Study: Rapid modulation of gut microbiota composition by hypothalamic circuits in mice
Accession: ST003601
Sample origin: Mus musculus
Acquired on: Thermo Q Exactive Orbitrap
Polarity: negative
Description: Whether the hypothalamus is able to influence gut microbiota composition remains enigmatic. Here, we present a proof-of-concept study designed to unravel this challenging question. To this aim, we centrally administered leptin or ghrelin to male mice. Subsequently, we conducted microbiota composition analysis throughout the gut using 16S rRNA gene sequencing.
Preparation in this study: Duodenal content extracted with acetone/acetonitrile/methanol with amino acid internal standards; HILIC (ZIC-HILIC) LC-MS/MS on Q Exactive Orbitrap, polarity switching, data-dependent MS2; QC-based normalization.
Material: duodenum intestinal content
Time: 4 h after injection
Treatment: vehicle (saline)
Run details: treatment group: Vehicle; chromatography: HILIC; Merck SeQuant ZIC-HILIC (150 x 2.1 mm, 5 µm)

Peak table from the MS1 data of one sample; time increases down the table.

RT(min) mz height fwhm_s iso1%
15.71 174.003 1.0e5 48 -
15.71 208.935 6.8e4 32 -
15.71 164.958 6.0e4 42 -
15.71 207.919 5.4e4 45 -
15.71 216.878 5.1e4 51 -
15.71 138.032 4.0e4 35 -
15.71 171.067 2.3e4 35 -
15.76 157.977 1.2e5 57 -
15.76 182.997 1.1e5 57 -
15.76 175.970 5.3e4 26 -
15.76 130.985 3.7e4 22 -
15.76 236.005 3.7e4 45 -
15.76 160.045 3.6e4 70 -
15.81 253.131 5.6e5 13 -
15.81 316.126 1.6e5 13 -
15.81 157.013 1.5e5 45 -
15.81 180.974 9.6e4 51 -
15.81 197.891 5.1e4 16 -
15.81 173.058 4.7e4 352 -
15.87 340.163 1.6e5 13 -
15.87 119.948 1.5e5 48 -
15.87 345.215 1.2e5 16 -
15.87 386.241 8.0e4 10 -
15.87 159.880 4.2e4 38 -
15.92 158.980 5.1e5 51 13
15.92 68.996 3.5e5 29 -
15.92 539.282 1.8e5 13 -
15.92 235.954 1.8e5 45 -
15.92 226.967 8.1e4 32 -
15.92 135.972 5.6e4 80 -
15.92 210.932 3.7e4 35 -
15.92 185.867 3.2e4 22 -
15.97 258.182 7.1e5 13 -
15.97 90.981 4.3e5 35 -
15.97 121.945 7.0e4 38 -
15.97 114.021 4.8e4 35 -
15.97 295.228 3.0e4 57 -
15.97 158.047 2.7e4 26 -
16.03 257.071 3.8e5 13 -
16.03 126.032 1.1e5 96 -
16.03 441.210 7.6e4 13 -
16.03 181.038 7.6e4 19 -
16.03 96.010 5.7e4 170 -
16.03 310.163 4.7e4 48 -
16.03 243.062 3.2e4 35 -
16.08 90.981 4.6e5 70 -
16.08 102.021 3.5e5 16 -
16.08 142.052 3.1e5 16 -
16.08 201.125 1.5e5 13 -
16.08 187.110 1.4e5 13 -
16.08 90.993 1.2e5 51 -
16.08 290.037 7.1e4 19 -
16.08 402.236 5.3e4 13 -
16.08 160.062 3.9e4 22 -
16.08 154.053 3.9e4 26 -
16.08 144.993 3.6e4 73 -
16.13 318.143 4.8e5 10 -
16.13 331.114 3.4e5 13 -
16.13 155.060 2.2e5 13 -
16.13 190.040 2.0e5 16 -
16.13 207.052 2.0e5 22 -
16.13 162.071 1.4e5 13 -
16.13 340.125 1.4e5 13 -
16.13 212.022 1.2e5 19 -
16.13 136.036 9.3e4 153 -
16.13 137.037 8.5e4 22 -
16.13 162.078 6.3e4 16 -
16.13 147.031 5.9e4 45 -
16.13 199.051 5.7e4 13 -
16.13 113.026 5.3e4 243 -
16.13 438.210 3.3e4 13 -
16.19 226.070 4.9e5 16 -
16.19 222.050 3.8e5 19 -
16.19 239.040 3.7e5 19 -
16.19 253.987 6.5e4 19 -
16.19 282.005 6.1e4 16 -
16.19 274.011 5.2e4 16 -
16.19 252.039 4.2e4 13 -
16.19 73.030 2.5e4 45 -
16.24 91.027 4.3e5 45 -
16.24 231.061 8.3e4 16 -
16.24 248.051 7.1e4 16 -
16.24 437.216 3.7e4 45 -
16.24 401.292 3.3e4 122 -
16.35 119.948 1.6e5 16 -
16.35 248.922 1.3e5 16 -
16.35 146.066 3.1e4 35 -
16.40 68.996 3.5e5 22 -
16.40 251.115 1.7e5 13 -
16.45 345.214 1.7e5 13 -
16.45 299.096 2.9e4 26 -
16.51 219.110 7.1e5 13 -
16.51 131.084 5.0e5 13 -
16.51 241.092 4.2e5 16 -
16.51 183.113 3.9e5 13 -
16.51 533.105 3.5e5 16 -
16.51 236.100 2.8e5 16 -
16.51 182.998 1.3e5 51 -
16.51 209.082 1.2e5 13 -
16.51 229.006 8.0e4 26 -
16.51 309.079 7.0e4 16 -
16.51 319.035 4.6e4 13 -
16.51 119.056 4.0e4 48 -
16.51 274.023 3.8e4 51 -
16.51 127.053 3.7e4 105 -
16.51 184.073 3.6e4 54 -
16.51 134.001 3.5e4 26 -
16.56 258.082 1.2e5 26 -
16.61 90.981 4.6e5 90 -
16.61 84.944 5.3e4 90 -
16.61 140.037 4.8e4 45 -
16.61 162.057 4.7e4 138 -
16.61 255.233 3.1e4 61 -
16.61 125.001 3.1e4 54 -
16.67 255.110 6.0e5 13 -
16.67 182.986 2.8e5 32 -
16.67 168.079 8.9e4 13 -
16.67 91.991 7.0e4 51 -
16.67 272.173 5.8e4 16 -
16.67 514.284 3.3e4 35 -
16.72 182.981 1.0e5 54 -
16.72 73.971 5.3e4 77 -
16.72 164.949 4.9e4 80 -
16.72 229.938 4.3e4 99 -
16.77 187.862 5.6e5 13 -
16.77 160.843 4.7e5 16 -
16.77 162.840 4.5e5 16 -
16.77 225.100 3.8e5 16 -
16.77 189.859 3.0e5 16 -
16.77 214.880 1.8e5 13 -
16.77 164.837 1.6e5 16 -
16.77 83.026 1.6e5 391 -
16.77 288.095 1.3e5 16 -
16.77 192.067 8.1e4 35 -
16.77 107.995 7.6e4 291 -
16.77 132.068 6.6e4 67 -
16.77 185.057 5.1e4 22 -
16.77 213.125 4.4e4 48 -
16.77 119.036 3.7e4 22 -
16.77 243.062 3.2e4 64 -
16.83 568.311 1.6e5 19 -
16.83 175.026 1.2e5 83 -
16.83 573.210 5.1e4 19 -
16.83 112.042 4.3e4 109 -
16.83 283.105 4.1e4 16 -
16.83 245.054 3.9e4 32 -
16.83 118.006 3.6e4 29 -
16.83 447.276 3.3e4 32 -
16.83 145.088 2.8e4 58 -
16.88 140.987 3.8e5 166 -
16.88 71.014 2.6e5 673 -
16.88 182.983 1.4e5 32 -
16.88 103.041 1.2e5 198 -
16.88 291.029 1.1e5 16 -
16.88 217.992 6.1e4 115 -
16.88 164.958 5.2e4 67 -
16.88 116.908 4.2e4 39 -
16.88 262.990 3.7e4 19 -
16.88 236.954 3.5e4 55 -
16.88 159.966 3.0e4 22 -
16.93 235.954 4.4e5 67 -
16.93 145.099 3.6e5 19 9
16.93 172.959 1.1e5 58 -
16.93 185.013 9.7e4 13 -
16.93 274.177 8.3e4 22 -
16.93 213.087 8.2e4 19 -
16.93 142.983 6.6e4 77 -
16.93 210.932 6.0e4 39 -
16.93 313.098 5.1e4 243 -
16.99 208.935 9.8e4 42 -
16.99 92.035 8.5e4 102 -
16.99 467.301 4.8e4 48 -
17.04 82.947 5.4e4 246 -
17.04 183.005 3.5e4 32 -
17.09 148.045 2.5e5 77 -
17.09 182.998 1.3e5 90 -
17.09 158.980 1.1e5 86 -
17.09 88.041 1.0e5 16 -
17.09 91.023 8.3e4 42 -
17.09 116.073 6.2e4 58 -
17.09 146.925 4.8e4 58 -
17.09 114.057 3.8e4 35 -
17.09 129.937 2.9e4 32 -
17.15 91.028 4.3e5 32 -
17.15 225.100 3.1e5 16 -
17.15 188.950 6.0e4 13 -
17.15 94.973 4.7e4 29 -
17.15 139.005 4.4e4 144 -
17.20 255.110 5.4e5 13 -
17.20 68.996 3.7e5 61 -
17.20 237.950 3.5e4 51 -
17.25 355.137 2.5e5 13 -
17.25 254.015 1.0e5 42 -
17.25 172.099 3.5e4 48 -
17.25 181.073 3.2e4 29 -
17.25 182.923 2.9e4 16 -
17.31 91.028 3.9e5 16 -
17.36 130.063 6.5e4 109 -
17.36 114.991 4.1e4 58 -
17.36 265.951 3.8e4 26 -
